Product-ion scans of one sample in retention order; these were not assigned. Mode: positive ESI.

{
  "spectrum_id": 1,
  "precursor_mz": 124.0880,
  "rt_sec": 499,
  "ms2": {"123.9652": 5, "124.0375": 11, "124.0544": 8, "124.0873": 100}
}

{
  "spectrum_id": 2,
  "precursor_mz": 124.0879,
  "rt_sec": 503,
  "ms2": {"123.0962": 15, "124.0565": 13, "124.0881": 100}
}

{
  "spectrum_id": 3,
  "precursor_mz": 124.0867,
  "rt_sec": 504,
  "ms2": {"123.0882": 14, "123.9267": 5, "123.9582": 8, "124.0867": 100}
}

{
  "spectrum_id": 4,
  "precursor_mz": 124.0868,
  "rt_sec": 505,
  "ms2": {"123.0852": 8, "123.9524": 6, "124.0669": 16, "124.0887": 100}
}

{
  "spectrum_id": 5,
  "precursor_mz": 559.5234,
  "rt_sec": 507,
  "ms2": {"208.8905": 11, "223.8922": 2, "247.0603": 7, "300.8044": 6, "307.8426": 13, "345.0044": 7, "392.0990": 6, "556.2933": 4, "559.5170": 100}
}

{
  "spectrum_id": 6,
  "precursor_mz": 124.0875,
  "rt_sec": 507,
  "ms2": {"123.0943": 12, "123.9644": 12, "124.0891": 100, "124.4266": 2}
}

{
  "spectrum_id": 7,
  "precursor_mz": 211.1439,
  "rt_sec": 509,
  "ms2": {"89.9671": 9, "165.1333": 15, "183.0960": 3, "183.1539": 7, "211.1399": 100}
}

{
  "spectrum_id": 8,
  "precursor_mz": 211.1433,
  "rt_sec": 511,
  "ms2": {"80.9477": 3, "211.1468": 100}
}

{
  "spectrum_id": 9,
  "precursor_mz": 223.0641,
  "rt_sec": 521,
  "ms2": {"165.0735": 14, "177.9555": 35, "191.0009": 12, "196.9637": 10, "200.9707": 15, "207.0343": 21, "223.0654": 100}
}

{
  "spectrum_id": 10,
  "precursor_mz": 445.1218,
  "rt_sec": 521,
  "ms2": {"99.1157": 17, "107.9686": 13, "151.1564": 7, "167.0554": 21, "207.0338": 14, "222.0821": 12, "222.9277": 12, "223.0683": 13, "225.0251": 13, "225.0468": 12, "275.1456": 8, "324.9977": 7, "341.0299": 24, "342.9991": 23, "344.0052": 17, "344.9797": 8, "359.0312": 100, "359.9608": 9, "359.9914": 11, "360.0404": 11, "361.0222": 11, "399.2384": 11, "410.2308": 8, "427.2608": 9, "429.0918": 79, "430.0859": 33, "431.0835": 38, "445.1153": 54}
}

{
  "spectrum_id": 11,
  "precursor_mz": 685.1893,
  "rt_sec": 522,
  "ms2": {"223.0661": 52, "224.0638": 20, "225.0495": 31, "226.0426": 17, "256.1665": 17, "268.9783": 17, "281.0513": 21, "285.0083": 31, "287.0456": 18, "297.0788": 17, "299.0312": 15, "299.0529": 22, "302.8398": 16, "341.0295": 27, "355.0698": 57, "357.0631": 18, "359.0212": 21, "360.0350": 16, "361.0296": 16, "371.1009": 100, "372.1035": 32, "429.0839": 31, "445.0997": 22, "445.1356": 18, "446.3065": 18, "447.1184": 16, "463.1385": 15, "503.0994": 14}
}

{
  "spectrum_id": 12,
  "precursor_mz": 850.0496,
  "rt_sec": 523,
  "ms2": {"198.1312": 20, "223.0650": 10, "235.0035": 12, "242.8560": 10, "245.9377": 15, "272.9487": 17, "291.2287": 13, "299.9341": 13, "344.9356": 13, "352.2582": 16, "355.0732": 22, "371.0891": 13, "425.2146": 11, "437.9677": 22, "445.0234": 12, "451.9614": 21, "500.9998": 14, "543.8494": 12, "545.0135": 19, "586.9670": 18, "606.7247": 18, "635.9819": 10, "675.8821": 12, "675.9277": 19, "734.3561": 11, "786.5640": 15, "807.9969": 100, "809.0132": 34}
}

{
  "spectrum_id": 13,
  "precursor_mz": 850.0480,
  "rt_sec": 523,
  "ms2": {"181.0780": 14, "213.1025": 14, "234.1867": 14, "236.9668": 12, "239.0910": 16, "245.9141": 11, "245.9384": 13, "317.1036": 10, "319.9289": 12, "337.9254": 11, "339.9428": 16, "356.0754": 12, "374.9147": 13, "439.9872": 15, "451.9839": 15, "543.9620": 13, "548.9879": 12, "551.4951": 10, "563.9824": 11, "618.4750": 11, "676.0145": 15, "685.4526": 16, "807.8461": 21, "807.9137": 13, "807.9937": 100, "808.9565": 10, "809.0369": 23, "850.0486": 44}
}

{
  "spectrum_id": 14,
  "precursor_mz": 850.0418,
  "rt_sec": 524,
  "ms2": {"157.1200": 8, "175.0970": 7, "198.1544": 8, "227.0022": 8, "233.1725": 10, "243.8996": 8, "246.9264": 22, "250.1744": 9, "256.9518": 8, "265.0132": 9, "279.0742": 8, "299.0759": 9, "320.9259": 14, "348.9670": 16, "355.0612": 8, "359.9326": 13, "452.9320": 8, "523.8949": 8, "553.4167": 10, "564.9489": 7, "583.9633": 17, "638.9434": 9, "655.9803": 8, "675.9671": 8, "808.0019": 100, "809.0004": 18, "846.6046": 8, "850.0406": 46}
}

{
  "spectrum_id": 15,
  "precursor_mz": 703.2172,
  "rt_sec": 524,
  "ms2": {"133.0867": 15, "223.0660": 63, "225.0491": 42, "268.9820": 35, "271.9753": 18, "285.0068": 43, "286.0157": 22, "299.0308": 23, "299.0642": 30, "301.0529": 20, "341.0167": 18, "341.0477": 22, "355.0704": 75, "356.0712": 37, "359.0243": 25, "359.0726": 16, "360.0070": 16, "362.0258": 18, "371.1015": 76, "372.0987": 100, "373.0993": 27, "374.0885": 28, "429.0799": 47, "431.0961": 19, "445.1075": 44, "446.1140": 33, "447.0986": 25, "449.1142": 16}
}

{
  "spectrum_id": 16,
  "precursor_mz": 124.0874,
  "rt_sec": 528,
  "ms2": {"105.9561": 2, "124.0873": 100}
}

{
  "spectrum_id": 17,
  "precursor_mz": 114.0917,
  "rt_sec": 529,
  "ms2": {"113.0735": 10, "114.0937": 100, "114.2374": 2}
}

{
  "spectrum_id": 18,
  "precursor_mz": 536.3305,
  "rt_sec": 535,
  "ms2": {"109.0955": 11, "175.1315": 14, "210.0910": 13, "253.0364": 30, "254.0543": 10, "254.2465": 9, "281.2613": 14, "281.2994": 11, "282.2422": 9, "282.2822": 100, "283.2887": 25, "285.0139": 13, "294.0709": 11, "299.2948": 12, "309.0578": 8, "309.1096": 28, "312.1599": 17, "325.0088": 19, "359.3375": 12, "365.1001": 8, "365.1675": 28, "367.1543": 14, "403.9066": 10, "421.0981": 13, "421.2174": 20, "477.2905": 60, "478.2858": 9, "495.3022": 11}
}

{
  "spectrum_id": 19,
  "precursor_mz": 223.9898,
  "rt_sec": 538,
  "ms2": {"107.9627": 7, "149.9483": 5, "177.9495": 59, "182.9332": 12, "200.9341": 45, "200.9715": 100, "201.9593": 22, "223.9926": 18}
}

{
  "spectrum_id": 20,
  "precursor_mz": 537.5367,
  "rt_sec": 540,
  "ms2": {"125.0850": 26, "152.1496": 5, "195.0635": 23, "225.0462": 21, "281.0465": 25, "281.2912": 44, "282.2861": 52, "283.2751": 38, "299.3048": 76, "371.1175": 22, "478.2929": 18, "491.9009": 10, "511.2792": 11, "535.3542": 22, "537.5316": 100}
}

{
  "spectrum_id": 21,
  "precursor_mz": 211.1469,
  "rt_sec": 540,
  "ms2": {"96.0892": 74, "109.0954": 72, "126.0988": 100}
}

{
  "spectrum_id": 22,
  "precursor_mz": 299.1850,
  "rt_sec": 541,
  "ms2": {"178.9150": 9, "213.1900": 23, "227.8852": 7, "299.1841": 100}
}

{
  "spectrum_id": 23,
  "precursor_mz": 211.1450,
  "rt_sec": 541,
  "ms2": {"86.0948": 12, "87.0855": 14, "211.1482": 100}
}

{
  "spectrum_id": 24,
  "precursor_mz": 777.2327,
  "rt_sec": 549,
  "ms2": {"207.0299": 40, "223.0265": 25, "267.0034": 24, "281.0494": 20, "285.0059": 40, "297.0842": 33, "298.0818": 24, "299.0635": 100, "300.0710": 26, "301.0598": 19, "303.0060": 25, "341.0196": 25, "355.0705": 87, "356.0817": 53, "359.0296": 28, "361.0158": 24, "371.0996": 83, "372.1087": 34, "373.1106": 20, "389.1148": 35, "429.0875": 47, "431.0860": 19, "445.1233": 50, "446.1238": 27, "537.0386": 20, "663.4570": 22, "693.9891": 40, "741.1761": 23}
}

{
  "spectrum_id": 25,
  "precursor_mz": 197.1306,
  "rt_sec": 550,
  "ms2": {"113.0591": 7, "168.1180": 10, "169.1298": 17, "197.1301": 100}
}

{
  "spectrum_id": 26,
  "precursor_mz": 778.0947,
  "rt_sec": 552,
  "ms2": {"113.0664": 17, "223.0592": 35, "235.9493": 17, "281.0512": 20, "285.0219": 17, "289.9509": 17, "299.0672": 30, "303.1004": 16, "324.9863": 16, "355.0695": 56, "371.0987": 88, "372.1069": 57, "373.0962": 49, "416.0471": 17, "429.0843": 22, "445.1157": 31, "445.1536": 17, "446.1266": 33, "447.0769": 20, "447.1198": 20, "447.1430": 16, "663.4203": 17, "693.9359": 35, "693.9972": 100, "695.0035": 18, "736.0356": 19, "742.2091": 21, "778.0883": 45}
}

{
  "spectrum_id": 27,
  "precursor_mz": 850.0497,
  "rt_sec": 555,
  "ms2": {"117.0908": 32, "118.0966": 8, "139.1166": 9, "175.1331": 17, "223.0714": 12, "233.1733": 11, "236.9624": 8, "263.1643": 10, "267.1226": 8, "297.0854": 9, "319.9200": 9, "355.0649": 28, "371.0950": 31, "372.0927": 12, "387.7746": 9, "389.3021": 9, "407.3145": 13, "425.3041": 9, "429.1134": 10, "452.9414": 10, "561.9723": 8, "563.9678": 10, "675.9833": 11, "685.4182": 11, "765.8027": 9, "807.9958": 100, "808.9654": 10, "809.0111": 9}
}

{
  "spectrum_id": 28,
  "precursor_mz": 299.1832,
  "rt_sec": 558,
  "ms2": {"180.0876": 73, "215.0216": 46, "215.0548": 38, "231.1188": 71, "239.2335": 100, "253.1569": 62}
}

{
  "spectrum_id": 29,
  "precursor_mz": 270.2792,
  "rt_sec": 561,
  "ms2": {"151.1148": 100, "213.0993": 20, "234.2208": 40}
}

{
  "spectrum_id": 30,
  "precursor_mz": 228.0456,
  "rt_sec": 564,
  "ms2": {"105.0676": 12, "169.0880": 6, "181.0916": 15, "214.0988": 10, "228.0469": 100}
}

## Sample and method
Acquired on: maXis
Run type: blank
Study: Staphylococcus healthy skin isolates
